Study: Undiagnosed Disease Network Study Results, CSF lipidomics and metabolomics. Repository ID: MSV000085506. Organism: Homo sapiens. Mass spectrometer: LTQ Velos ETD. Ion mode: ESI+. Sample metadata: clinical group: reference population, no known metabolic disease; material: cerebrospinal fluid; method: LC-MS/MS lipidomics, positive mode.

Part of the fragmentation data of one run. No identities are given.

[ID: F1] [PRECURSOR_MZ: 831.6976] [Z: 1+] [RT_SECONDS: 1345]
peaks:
"184.0637","41"
"813.7527","3"
"831.7043","100"
END

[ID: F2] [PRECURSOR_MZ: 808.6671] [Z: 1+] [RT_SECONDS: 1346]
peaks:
"125.0006","4"
"146.9820","5"
"184.0739","100"
"185.0774","32"
"186.0784","21"
"262.2546","5"
"625.5751","25"
"749.5698","6"
END

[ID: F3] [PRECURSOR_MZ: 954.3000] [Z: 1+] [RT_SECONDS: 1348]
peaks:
"163.0610","4"
"207.0696","3"
"223.0645","5"
"237.0801","100"
"238.0807","25"
"239.0767","18"
"311.0992","5"
END

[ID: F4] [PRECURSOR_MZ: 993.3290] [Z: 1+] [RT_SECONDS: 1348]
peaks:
"602.6151","13"
"739.6683","33"
"796.3524","15"
"822.4301","25"
"833.7292","19"
"843.6249","13"
"853.7997","13"
"907.0088","26"
"907.7140","17"
"908.6946","20"
"931.4979","13"
"932.7155","18"
"933.7345","23"
"934.6843","14"
"935.6973","76"
"974.8459","48"
"975.7939","100"
"976.8096","49"
END

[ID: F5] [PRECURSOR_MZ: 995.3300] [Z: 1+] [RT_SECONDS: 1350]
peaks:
"464.1858","17"
"487.3619","10"
"509.3354","13"
"621.9226","10"
"727.5914","13"
"741.5774","100"
"742.6913","29"
"775.2316","13"
"824.5706","12"
"864.8460","13"
"877.7653","12"
"906.2782","14"
"910.6649","16"
"935.6436","19"
"936.8965","27"
"976.7424","13"
"977.7925","17"
"979.7639","11"
END

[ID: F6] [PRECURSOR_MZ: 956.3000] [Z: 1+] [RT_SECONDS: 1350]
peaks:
"163.0606","5"
"223.0643","5"
"237.0799","100"
"238.0805","41"
"239.0764","46"
"240.0781","8"
"311.0992","4"
"312.0991","3"
"313.0959","4"
END

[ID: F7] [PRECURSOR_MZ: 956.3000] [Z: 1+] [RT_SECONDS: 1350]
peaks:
"237.0393","6"
"238.1365","3"
"905.5887","4"
"906.5668","21"
"907.2199","100"
END

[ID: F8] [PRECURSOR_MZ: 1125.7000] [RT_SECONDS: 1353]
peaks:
"474.3273","5"
"475.2934","3"
"696.6318","4"
"771.6215","12"
"772.6227","10"
"809.5419","4"
"841.4723","14"
"843.5026","6"
"899.5122","25"
"955.5905","83"
"1011.6425","100"
"1012.5914","3"
"1040.8146","6"
"1065.7932","4"
"1067.7098","36"
"1107.9357","4"
"1108.9618","3"
END

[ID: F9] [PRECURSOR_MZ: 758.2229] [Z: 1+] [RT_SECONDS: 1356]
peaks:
"147.0662","18"
"149.0454","54"
"207.0331","9"
"221.0852","47"
"225.0438","25"
"239.0959","12"
"267.0001","6"
"281.0522","100"
"285.0107","11"
"299.0627","61"
"326.9669","11"
"341.0190","71"
"344.9775","14"
"355.0711","44"
"359.0299","44"
"415.0383","54"
"429.0901","16"
"475.0052","7"
END

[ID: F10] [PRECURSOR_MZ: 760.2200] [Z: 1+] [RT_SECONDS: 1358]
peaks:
"147.0660","27"
"149.0453","78"
"184.0737","44"
"221.0849","58"
"225.0436","32"
"281.0519","100"
"282.0525","39"
"283.0492","43"
"299.0623","65"
"301.0601","26"
"341.0188","60"
"342.0189","39"
"343.0166","37"
"355.0709","35"
"359.0293","37"
"415.0374","37"
"416.0386","32"
"417.0357","35"
END

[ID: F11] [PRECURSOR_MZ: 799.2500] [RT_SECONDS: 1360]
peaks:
"184.0333","100"
"739.5841","6"
"781.6744","19"
END

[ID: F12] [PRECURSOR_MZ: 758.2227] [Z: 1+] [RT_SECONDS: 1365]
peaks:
"147.0660","20"
"149.0452","57"
"184.0737","10"
"207.0328","9"
"221.0848","50"
"225.0435","26"
"239.0957","14"
"266.9994","8"
"281.0518","100"
"285.0101","13"
"299.0622","61"
"326.9673","10"
"341.0185","75"
"344.9772","16"
"355.0704","48"
"359.0296","44"
"415.0376","59"
"429.0898","15"
END

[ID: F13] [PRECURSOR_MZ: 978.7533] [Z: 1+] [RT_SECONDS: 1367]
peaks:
"117.1023","4"
"120.9664","15"
"137.8976","3"
"254.2484","100"
"275.0441","4"
"374.2067","11"
"375.3665","3"
"376.2115","4"
"535.7525","4"
"604.5348","11"
"626.5165","14"
"627.5276","12"
"640.2003","3"
"765.9478","4"
"978.7401","11"
END

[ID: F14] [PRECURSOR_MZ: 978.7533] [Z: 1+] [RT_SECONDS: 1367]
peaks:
"254.2656","100"
"282.2183","5"
"374.1927","5"
"375.1582","4"
"627.5502","13"
"723.5958","5"
"724.4880","11"
"725.5074","8"
"943.8615","7"
"960.8144","5"
END

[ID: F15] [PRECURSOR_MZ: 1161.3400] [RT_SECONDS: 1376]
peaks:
"355.1600","16"
"429.1842","31"
"430.0632","32"
"469.2582","13"
"504.1268","23"
"729.5013","14"
"789.4208","18"
"841.0027","33"
"876.5338","13"
"879.4038","25"
"1076.7458","45"
"1095.7781","28"
"1100.9713","30"
"1111.5996","41"
"1112.4153","100"
"1126.3242","21"
"1143.5172","15"
"1152.1837","18"
END

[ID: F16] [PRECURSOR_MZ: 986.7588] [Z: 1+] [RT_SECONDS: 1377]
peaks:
"254.2191","100"
"282.2576","14"
"374.2292","3"
"635.5635","8"
"731.5321","8"
"732.5809","20"
"733.5709","20"
"836.6805","12"
END

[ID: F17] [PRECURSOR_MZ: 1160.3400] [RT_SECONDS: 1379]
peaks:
"355.0850","31"
"429.3629","49"
"444.0783","18"
"730.7273","14"
"835.8361","24"
"839.7264","23"
"870.5584","13"
"875.7086","25"
"1056.9703","14"
"1075.4767","25"
"1100.8301","26"
"1101.8987","35"
"1110.3529","36"
"1111.4132","100"
"1125.2671","23"
"1128.7235","12"
"1131.3752","13"
"1141.8851","32"
END

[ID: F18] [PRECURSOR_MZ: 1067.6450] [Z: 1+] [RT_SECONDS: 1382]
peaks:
"107.9714","5"
"255.8743","6"
"296.3019","6"
"302.7184","7"
"328.0942","6"
"341.7130","5"
"349.3137","6"
"391.0166","6"
"522.7141","6"
"534.6240","6"
"569.6785","6"
"655.7907","7"
"787.3356","16"
"843.3962","88"
"899.4583","100"
"938.3794","7"
"955.5214","93"
"1011.5675","19"
END

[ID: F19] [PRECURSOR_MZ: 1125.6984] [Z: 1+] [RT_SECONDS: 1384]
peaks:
"637.3592","5"
"746.6511","8"
"780.4027","9"
"821.1081","8"
"837.7234","5"
"883.5007","9"
"962.1896","10"
"975.6420","6"
"1011.5393","20"
"1040.8544","6"
"1065.7002","17"
"1067.6923","100"
"1069.0425","5"
"1079.6326","6"
"1081.8009","5"
"1105.6666","5"
"1107.3414","12"
"1108.7460","25"
END

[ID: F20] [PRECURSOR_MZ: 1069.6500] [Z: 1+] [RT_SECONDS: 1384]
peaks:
"788.3348","8"
"789.3401","9"
"843.3995","5"
"844.4005","33"
"845.4033","54"
"900.4626","33"
"901.4653","79"
"956.5263","25"
"957.5272","100"
"1013.5920","22"
END

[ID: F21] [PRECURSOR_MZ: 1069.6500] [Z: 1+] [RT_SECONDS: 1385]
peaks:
"956.6561","3"
"957.6408","13"
"1012.9337","19"
"1013.6922","100"
"1014.3655","3"
END

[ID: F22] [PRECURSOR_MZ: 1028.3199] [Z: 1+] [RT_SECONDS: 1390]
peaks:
"163.0610","4"
"207.0692","4"
"223.0643","7"
"237.0800","100"
"238.0805","24"
"239.0764","15"
"311.0988","5"
END

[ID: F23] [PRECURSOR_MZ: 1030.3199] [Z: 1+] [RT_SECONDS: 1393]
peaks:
"163.0610","4"
"223.0640","6"
"237.0800","100"
"238.0807","39"
"239.0764","36"
"240.0774","6"
"311.0984","4"
"313.0965","4"
"678.5521","3"
END

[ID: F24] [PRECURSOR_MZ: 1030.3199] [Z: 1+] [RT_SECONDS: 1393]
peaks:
"237.0962","6"
"776.6373","3"
"980.2614","41"
"981.2958","100"
END

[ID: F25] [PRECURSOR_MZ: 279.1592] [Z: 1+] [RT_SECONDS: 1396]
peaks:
"149.0237","100"
"279.1587","5"
END

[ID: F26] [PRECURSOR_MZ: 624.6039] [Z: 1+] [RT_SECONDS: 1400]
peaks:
"183.1250","13"
"368.3680","18"
"485.0037","16"
"492.4255","27"
"505.3121","21"
"525.3668","18"
"528.3090","20"
"537.5422","18"
"562.2267","16"
"564.5327","29"
"566.5970","23"
"568.3195","59"
"589.2907","19"
"594.2742","16"
"596.5706","37"
"606.6030","37"
"607.5244","43"
"616.0233","100"
END

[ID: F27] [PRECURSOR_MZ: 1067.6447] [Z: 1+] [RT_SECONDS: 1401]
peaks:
"843.3997","3"
"899.4584","21"
"955.5203","100"
"1011.5842","12"
END

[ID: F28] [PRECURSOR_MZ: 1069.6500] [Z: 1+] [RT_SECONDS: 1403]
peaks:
"845.4054","3"
"900.4623","9"
"901.4653","20"
"956.5254","27"
"957.5263","100"
"1013.5912","11"
END

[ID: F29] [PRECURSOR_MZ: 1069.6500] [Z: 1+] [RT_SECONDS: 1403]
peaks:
"956.6144","3"
"957.5880","11"
"1012.9793","26"
"1013.6582","100"
END

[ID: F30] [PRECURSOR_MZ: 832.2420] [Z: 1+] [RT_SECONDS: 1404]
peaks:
"147.0661","8"
"149.0452","29"
"207.0327","6"
"221.0849","45"
"225.0434","15"
"239.0957","12"
"266.9997","10"
"281.0519","49"
"285.0105","19"
"299.0623","28"
"326.9667","5"
"341.0186","25"
"344.9771","7"
"355.0707","100"
"359.0298","15"
"400.9851","12"
"415.0378","23"
"429.0898","6"
END

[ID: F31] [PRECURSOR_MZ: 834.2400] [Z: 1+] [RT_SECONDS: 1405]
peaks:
"147.0661","18"
"149.0452","48"
"221.0850","65"
"222.0856","16"
"225.0438","22"
"239.0959","16"
"281.0519","53"
"282.0523","22"
"283.0495","23"
"285.0105","24"
"299.0626","36"
"341.0184","24"
"355.0708","100"
"356.0717","49"
"357.0688","67"
"359.0304","19"
"415.0373","19"
"417.0359","18"
END

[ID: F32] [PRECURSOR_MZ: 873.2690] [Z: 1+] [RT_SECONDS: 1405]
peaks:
"309.3258","93"
"625.3461","23"
"689.6572","36"
"710.7391","32"
"723.6575","21"
"799.7089","31"
"812.4448","32"
"813.5009","70"
"814.8298","91"
"815.7088","40"
"828.7202","38"
"837.9064","38"
"838.6456","31"
"842.5374","22"
"854.8082","93"
"855.8069","100"
"856.6440","23"
"861.5545","21"
END

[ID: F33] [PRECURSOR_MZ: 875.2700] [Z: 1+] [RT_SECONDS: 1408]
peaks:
"309.3021","13"
"692.7009","14"
"694.5371","13"
"712.4749","28"
"713.5134","23"
"725.1763","11"
"790.5402","22"
"799.7751","17"
"815.5345","100"
"816.6372","75"
"817.5799","15"
"832.7909","18"
"837.7484","14"
"840.5748","46"
"856.6559","55"
"857.7384","55"
"858.5709","20"
"866.6520","13"
END

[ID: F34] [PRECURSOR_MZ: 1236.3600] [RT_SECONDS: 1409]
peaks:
"281.1387","18"
"340.9443","12"
"355.0994","23"
"356.1989","15"
"429.1302","33"
"431.0200","16"
"503.1501","28"
"504.1336","11"
"595.2912","12"
"980.6921","11"
"1085.7206","17"
"1151.0139","25"
"1169.7559","11"
"1178.1014","13"
"1186.1128","68"
"1187.3464","100"
"1201.4880","33"
"1218.9200","16"
END

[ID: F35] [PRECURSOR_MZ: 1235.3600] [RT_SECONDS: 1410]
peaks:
"282.2034","13"
"355.1143","52"
"356.3854","12"
"429.1624","21"
"430.2095","24"
"503.3540","17"
"843.2504","13"
"856.8110","14"
"915.5118","14"
"953.6082","11"
"1092.7917","12"
"1150.1692","17"
"1151.0303","13"
"1177.7968","24"
"1184.9482","16"
"1185.8069","49"
"1186.4771","100"
"1218.1294","11"
END

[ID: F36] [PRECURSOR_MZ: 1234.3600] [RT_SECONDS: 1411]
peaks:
"280.9341","25"
"355.0301","40"
"429.1444","32"
"503.0503","46"
"1084.8114","74"
"1090.8280","11"
"1149.7513","15"
"1173.7754","18"
"1174.8011","22"
"1176.8319","21"
"1184.3710","65"
"1185.1393","100"
"1185.9318","11"
"1191.8787","18"
"1198.7205","23"
"1199.5336","14"
"1215.8744","12"
"1216.8998","15"
END

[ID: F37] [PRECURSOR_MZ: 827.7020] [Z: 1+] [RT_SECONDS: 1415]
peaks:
"184.0620","100"
"767.7297","7"
"768.6784","6"
"809.7951","21"
END

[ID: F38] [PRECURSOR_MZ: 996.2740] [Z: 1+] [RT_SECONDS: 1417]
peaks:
"184.0738","20"
"207.0694","4"
"223.0643","6"
"237.0800","100"
"238.0807","25"
"311.0988","4"
END

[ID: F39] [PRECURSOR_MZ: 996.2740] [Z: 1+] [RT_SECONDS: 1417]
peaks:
"237.0669","100"
"238.0614","25"
"281.0706","5"
"311.0685","16"
"312.1231","8"
"355.0797","12"
"356.1129","5"
"371.1182","12"
"372.1353","7"
"385.1309","5"
"429.0652","9"
"430.1803","6"
"445.0575","7"
"459.1902","5"
"503.1145","6"
"533.0890","5"
"607.2394","5"
"608.2117","5"
END

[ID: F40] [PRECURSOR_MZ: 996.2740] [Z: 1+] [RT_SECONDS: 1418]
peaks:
"237.0441","100"
"281.0792","5"
"311.0642","16"
"340.9788","5"
"355.0271","16"
"371.0611","12"
"385.0473","7"
"429.0644","11"
"445.1010","9"
"459.0801","7"
"503.0460","9"
"519.1946","4"
"533.1076","7"
"607.1650","8"
"681.1617","5"
"741.4848","3"
"963.2596","6"
END

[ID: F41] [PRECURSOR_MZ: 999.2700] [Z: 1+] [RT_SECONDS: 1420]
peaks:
"163.0609","3"
"184.0736","7"
"207.0690","4"
"223.0644","6"
"237.0800","100"
"238.0806","36"
"239.0764","23"
"240.0786","4"
"311.0983","4"
END

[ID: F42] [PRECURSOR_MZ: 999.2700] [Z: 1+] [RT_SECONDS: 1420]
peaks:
"237.0085","100"
"238.0336","42"
"239.0394","35"
"240.0271","7"
"311.0089","14"
"312.0722","7"
"313.0507","9"
"355.0271","9"
"355.9743","7"
"357.0605","7"
"370.9943","6"
"373.1138","6"
"429.1545","7"
"430.1572","6"
"505.0629","7"
"608.1979","6"
"610.2297","6"
"966.1245","7"
END

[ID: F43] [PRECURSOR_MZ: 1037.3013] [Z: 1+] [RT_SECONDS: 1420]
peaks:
"120.9663","100"
"176.9926","11"
"282.2805","18"
"307.3015","17"
"402.2385","65"
"403.2415","26"
"430.2702","16"
"460.2495","12"
"487.2246","36"
"488.2288","27"
"629.4916","10"
"630.4960","12"
"657.5217","26"
"658.5256","69"
"728.4745","16"
"755.5037","24"
"756.5059","51"
"757.5063","12"
END

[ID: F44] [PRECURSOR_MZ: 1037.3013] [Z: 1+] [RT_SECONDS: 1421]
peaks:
"402.1886","17"
"403.2934","7"
"428.2808","4"
"430.3103","3"
"459.4362","3"
"727.4742","9"
"728.4590","23"
"729.5109","9"
"731.5902","18"
"755.5573","46"
"756.5417","100"
"757.5430","37"
"784.6953","4"
"1020.7378","5"
END

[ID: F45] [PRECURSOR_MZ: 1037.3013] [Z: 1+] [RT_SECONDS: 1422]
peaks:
"402.2286","16"
"430.2854","4"
"459.2458","10"
"460.2300","7"
"727.4922","21"
"728.5502","6"
"755.5362","100"
"756.5337","40"
"783.6659","3"
"1018.9032","3"
"1019.8181","5"
END

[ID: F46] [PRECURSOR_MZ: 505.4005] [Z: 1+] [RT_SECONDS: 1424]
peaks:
"243.2071","6"
"281.0747","7"
"377.0924","7"
"407.2339","23"
"408.1748","7"
"417.0991","10"
"445.2391","35"
"446.0687","9"
"447.2613","15"
"449.2766","11"
"461.3290","8"
"469.4014","9"
"471.4620","5"
"473.3980","6"
"487.2880","77"
"488.2844","31"
"495.9231","7"
"497.0477","100"
END

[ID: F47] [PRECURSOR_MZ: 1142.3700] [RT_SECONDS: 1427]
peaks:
"465.4899","7"
"497.2412","19"
"722.4343","100"
"726.8289","31"
"797.7193","15"
"1057.9314","57"
"1082.8175","65"
"1092.9139","9"
"1104.8352","6"
"1110.1912","24"
"1124.4126","64"
END

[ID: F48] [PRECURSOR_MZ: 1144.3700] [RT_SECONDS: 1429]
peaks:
"333.0835","51"
"426.1798","46"
"540.5356","27"
"607.7536","49"
"759.7537","45"
"814.6020","29"
"834.6549","86"
"888.6714","40"
"1024.0504","76"
"1042.0723","58"
"1044.1395","87"
"1062.0210","42"
"1062.7198","46"
"1086.8228","100"
"1113.9073","27"
"1126.8121","87"
"1127.7238","34"
"1130.9539","53"
END

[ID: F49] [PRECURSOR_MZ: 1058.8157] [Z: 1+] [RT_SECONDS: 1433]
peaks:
"402.2539","27"
"403.3331","21"
"404.3292","7"
"431.3242","7"
"651.6924","22"
"678.6896","9"
"713.6389","5"
"748.4903","9"
"749.6722","44"
"775.0131","5"
"775.6247","17"
"776.6364","63"
"777.6526","100"
"805.6933","8"
"828.7231","5"
"984.9878","5"
"998.8524","8"
"1040.8862","13"
END

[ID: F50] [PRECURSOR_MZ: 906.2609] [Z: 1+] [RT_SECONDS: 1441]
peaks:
"147.0660","16"
"149.0453","45"
"184.0741","7"
"207.0330","16"
"221.0850","76"
"225.0436","39"
"239.0957","19"
"266.9997","17"
"281.0520","56"
"285.0106","30"
"299.0624","34"
"341.0187","88"
"344.9773","9"
"355.0708","100"
"359.0297","62"
"400.9855","21"
"415.0381","19"
"429.0900","29"
END

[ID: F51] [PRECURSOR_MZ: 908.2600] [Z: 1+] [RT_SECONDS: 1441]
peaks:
"147.0659","23"
"149.0452","65"
"221.0848","95"
"225.0435","44"
"239.0958","27"
"281.0519","65"
"285.0107","34"
"299.0624","37"
"341.0186","81"
"342.0192","40"
"343.0167","46"
"355.0707","100"
"356.0717","46"
"357.0685","53"
"359.0294","52"
"360.0302","24"
"361.0271","26"
"429.0896","25"
END

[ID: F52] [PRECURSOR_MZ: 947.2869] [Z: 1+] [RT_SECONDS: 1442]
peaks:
"91.8818","5"
"100.0681","5"
"124.9967","5"
"172.9538","5"
"184.0736","100"
"363.7902","5"
"393.1877","7"
"427.4023","5"
"540.9138","5"
"642.1158","5"
"849.0330","5"
"860.4330","8"
END

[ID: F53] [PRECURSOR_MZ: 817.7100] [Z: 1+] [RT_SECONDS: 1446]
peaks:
"184.0553","100"
"185.0420","24"
"186.0450","8"
"799.7790","26"
END

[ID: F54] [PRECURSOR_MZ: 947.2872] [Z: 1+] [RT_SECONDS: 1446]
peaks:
"651.0952","16"
"680.7791","8"
"726.2365","8"
"837.7059","20"
"838.6955","12"
"863.8385","57"
"864.7693","13"
"875.4813","13"
"888.7241","32"
"889.5564","38"
"890.7361","37"
"891.7468","13"
"911.6604","11"
"912.7703","19"
"913.7585","17"
"930.6531","23"
"931.6447","100"
"932.6791","36"
END

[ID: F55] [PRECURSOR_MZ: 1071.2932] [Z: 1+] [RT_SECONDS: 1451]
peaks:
"237.0757","100"
"238.0268","26"
"239.0111","16"
"280.9657","8"
"311.1505","16"
"312.1700","10"
"313.0786","8"
"340.9796","9"
"355.0142","16"
"357.1422","12"
"371.1340","13"
"429.1743","11"
"505.2059","7"
"609.2432","10"
"683.2972","7"
"757.2774","9"
"1012.8152","16"
"1039.2347","14"
END

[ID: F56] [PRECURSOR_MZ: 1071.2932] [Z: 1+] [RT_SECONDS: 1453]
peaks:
"237.1025","100"
"238.1134","27"
"281.0843","7"
"311.1325","20"
"341.0654","7"
"355.1134","20"
"356.0859","9"
"371.1727","8"
"385.1003","8"
"429.2438","11"
"445.1844","9"
"446.2816","7"
"503.2872","10"
"504.2614","12"
"607.2358","9"
"1011.7104","17"
"1012.8996","9"
"1038.3724","15"
END

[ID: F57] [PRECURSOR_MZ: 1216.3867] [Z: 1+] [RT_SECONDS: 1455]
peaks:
"522.4101","28"
"540.6153","24"
"715.6130","74"
"787.2659","23"
"846.5023","54"
"852.8137","48"
"907.6050","54"
"925.3041","32"
"978.3941","38"
"1068.0455","55"
"1117.0187","88"
"1122.1024","19"
"1132.1433","100"
"1157.2628","24"
"1159.8268","20"
"1167.9415","39"
"1200.3064","18"
"1203.4844","38"
END

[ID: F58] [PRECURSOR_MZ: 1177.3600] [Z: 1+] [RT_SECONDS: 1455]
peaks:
"163.0616","6"
"221.0850","5"
"223.0635","9"
"223.8230","4"
"224.0634","5"
"237.0798","100"
"238.0813","32"
"239.0757","20"
"240.0734","5"
"311.0962","6"
"323.8331","3"
"378.9556","4"
"461.3284","4"
"612.5358","5"
"666.5463","4"
"762.0829","4"
"828.3628","4"
"1171.8132","4"
END

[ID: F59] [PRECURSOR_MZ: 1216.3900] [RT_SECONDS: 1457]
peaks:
"463.0789","40"
"569.8735","74"
"851.9155","44"
"852.6545","63"
"1037.2617","24"
"1051.1257","38"
"1058.8710","38"
"1086.6980","66"
"1098.1578","25"
"1131.4497","22"
"1132.0560","13"
"1152.9249","51"
"1155.8008","35"
"1156.6740","50"
"1158.3746","43"
"1169.6193","36"
"1171.9962","33"
"1178.0509","100"
END

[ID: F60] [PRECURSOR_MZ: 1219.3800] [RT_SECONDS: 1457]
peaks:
"657.5770","21"
"687.6727","21"
"751.3926","9"
"787.2617","15"
"935.9307","15"
"941.8022","31"
"948.7745","6"
"1025.7030","18"
"1069.6060","100"
"1134.0856","70"
"1137.7991","8"
"1155.9288","6"
"1177.0165","14"
"1180.6880","14"
"1201.2281","48"
END

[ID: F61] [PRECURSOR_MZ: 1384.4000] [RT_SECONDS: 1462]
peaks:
"324.8851","7"
"341.0447","7"
"355.1434","22"
"356.0280","18"
"429.2488","24"
"431.0029","14"
"503.1692","10"
"504.4285","7"
"505.1979","9"
"577.1361","14"
"578.1532","7"
"1234.5868","9"
"1303.4521","7"
"1319.1785","15"
"1333.4988","13"
"1334.9890","100"
"1335.7056","8"
"1349.4014","27"
END

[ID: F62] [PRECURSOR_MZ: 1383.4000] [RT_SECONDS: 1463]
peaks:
"355.1370","32"
"356.1264","16"
"415.1481","15"
"429.0594","67"
"430.0987","10"
"503.1342","29"
"576.9917","15"
"578.1884","23"
"1042.9520","8"
"1108.1742","10"
"1128.8851","14"
"1277.0117","10"
"1318.1367","13"
"1322.7969","12"
"1334.1101","100"
"1346.7118","8"
"1347.5933","28"
"1348.4675","26"
END

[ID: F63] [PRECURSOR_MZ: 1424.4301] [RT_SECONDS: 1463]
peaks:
"422.1182","24"
"637.1285","34"
"796.4822","27"
"840.7480","27"
"936.5867","21"
"1089.9355","72"
"1172.6903","31"
"1216.9442","29"
"1220.7627","28"
"1310.3712","42"
"1339.2661","34"
"1347.7021","33"
"1364.4275","100"
"1365.8899","77"
"1366.7112","45"
"1388.5226","50"
"1406.1212","51"
"1407.0273","35"
END

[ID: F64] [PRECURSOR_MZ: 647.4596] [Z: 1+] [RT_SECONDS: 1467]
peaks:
"147.1176","1"
"189.1648","1"
"291.1158","1"
"347.1788","5"
"348.1823","1"
"385.2309","2"
"403.2414","2"
"441.2937","15"
"442.2972","4"
"479.2734","1"
"591.3992","4"
"592.4029","1"
"647.4613","100"
END

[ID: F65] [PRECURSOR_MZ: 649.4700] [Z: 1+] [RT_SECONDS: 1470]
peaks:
"147.1174","1"
"189.1645","1"
"291.1157","1"
"347.1787","4"
"348.1820","5"
"349.1847","1"
"385.2305","1"
"386.2340","2"
"403.2414","1"
"404.2448","1"
"441.2936","8"
"442.2970","19"
"443.2999","5"
"592.4023","6"
"593.4055","3"
"649.4675","100"
END

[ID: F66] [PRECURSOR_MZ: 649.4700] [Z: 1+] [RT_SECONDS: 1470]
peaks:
"385.3665","6"
"386.3487","8"
"441.4205","48"
"442.3998","100"
"443.4632","5"
"591.6408","6"
"592.5384","35"
END

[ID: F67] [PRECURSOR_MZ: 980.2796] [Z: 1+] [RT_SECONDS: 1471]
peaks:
"147.0662","20"
"149.0453","67"
"207.0331","17"
"221.0851","88"
"225.0436","49"
"239.0959","22"
"266.9998","17"
"281.0521","100"
"285.0107","27"
"299.0625","63"
"326.9666","12"
"341.0189","91"
"344.9775","16"
"355.0710","79"
"359.0297","58"
"400.9857","18"
"415.0381","40"
"429.0901","21"
END

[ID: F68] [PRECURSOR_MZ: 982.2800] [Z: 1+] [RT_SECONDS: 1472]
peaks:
"147.0661","29"
"149.0453","85"
"221.0850","93"
"225.0436","56"
"239.0958","27"
"281.0521","100"
"282.0527","29"
"283.0493","24"
"285.0105","26"
"299.0625","59"
"341.0188","76"
"342.0194","32"
"343.0170","30"
"355.0710","66"
"356.0718","30"
"357.0686","32"
"359.0297","52"
"415.0380","29"
END

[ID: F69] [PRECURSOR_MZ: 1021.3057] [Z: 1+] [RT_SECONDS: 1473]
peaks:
"282.1596","54"
"310.2459","100"
"608.2220","17"
"613.6688","31"
"663.7295","36"
"709.7272","27"
"838.4821","17"
"889.3191","24"
"936.8463","39"
"938.8147","25"
"960.7892","47"
"961.6931","40"
"962.7281","35"
"963.9466","19"
"985.7033","37"
"1002.7285","36"
"1003.4382","20"
"1004.1202","25"
END

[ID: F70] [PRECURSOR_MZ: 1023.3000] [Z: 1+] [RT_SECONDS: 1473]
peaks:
"477.4041","17"
"615.5507","17"
"839.7432","29"
"840.8688","18"
"877.6625","21"
"937.6935","42"
"941.9096","29"
"963.6124","100"
"964.7893","61"
"965.8419","22"
"985.4565","16"
"987.9974","20"
"995.1201","24"
"1004.8583","27"
"1005.8090","35"
"1007.0377","15"
"1009.7911","15"
"1013.7839","36"
END

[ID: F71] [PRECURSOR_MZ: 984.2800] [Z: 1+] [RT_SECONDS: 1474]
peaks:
"149.0450","93"
"221.0849","100"
"222.0849","34"
"223.0813","37"
"225.0432","56"
"281.0519","95"
"282.0530","47"
"283.0490","53"
"299.0621","60"
"301.0595","44"
"341.0187","59"
"342.0187","49"
"343.0165","58"
"355.0703","46"
"356.0710","34"
"357.0685","61"
"359.0310","35"
"361.0265","44"
END

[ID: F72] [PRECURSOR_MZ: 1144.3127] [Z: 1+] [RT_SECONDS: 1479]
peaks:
"237.0351","100"
"267.0119","7"
"281.0721","12"
"311.0466","32"
"341.0756","11"
"355.0944","39"
"371.0411","19"
"385.0444","18"
"429.1158","39"
"445.0480","14"
"459.2069","10"
"503.2045","15"
"519.0829","7"
"533.2337","10"
"607.2695","15"
"681.1376","17"
"1111.2297","23"
"1112.3134","7"
END

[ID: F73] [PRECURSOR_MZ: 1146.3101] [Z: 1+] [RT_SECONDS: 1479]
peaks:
"138.0513","4"
"156.8686","4"
"223.0645","8"
"237.0799","100"
"238.0810","18"
"239.0770","12"
"256.8193","4"
"338.9412","5"
"482.8680","4"
"486.6663","6"
"554.3442","5"
"557.1650","4"
"618.2870","5"
"700.7983","5"
END

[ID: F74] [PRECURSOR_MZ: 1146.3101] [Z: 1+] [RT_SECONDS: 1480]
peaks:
"237.0381","100"
"238.1452","24"
"239.0591","15"
"281.0117","12"
"311.0899","38"
"355.0852","42"
"356.1272","13"
"357.1137","12"
"370.9846","20"
"385.1917","13"
"429.0975","36"
"430.1082","21"
"431.1663","18"
"459.0972","11"
"609.2158","11"
"757.3631","18"
"1113.2433","44"
"1114.3157","12"
END
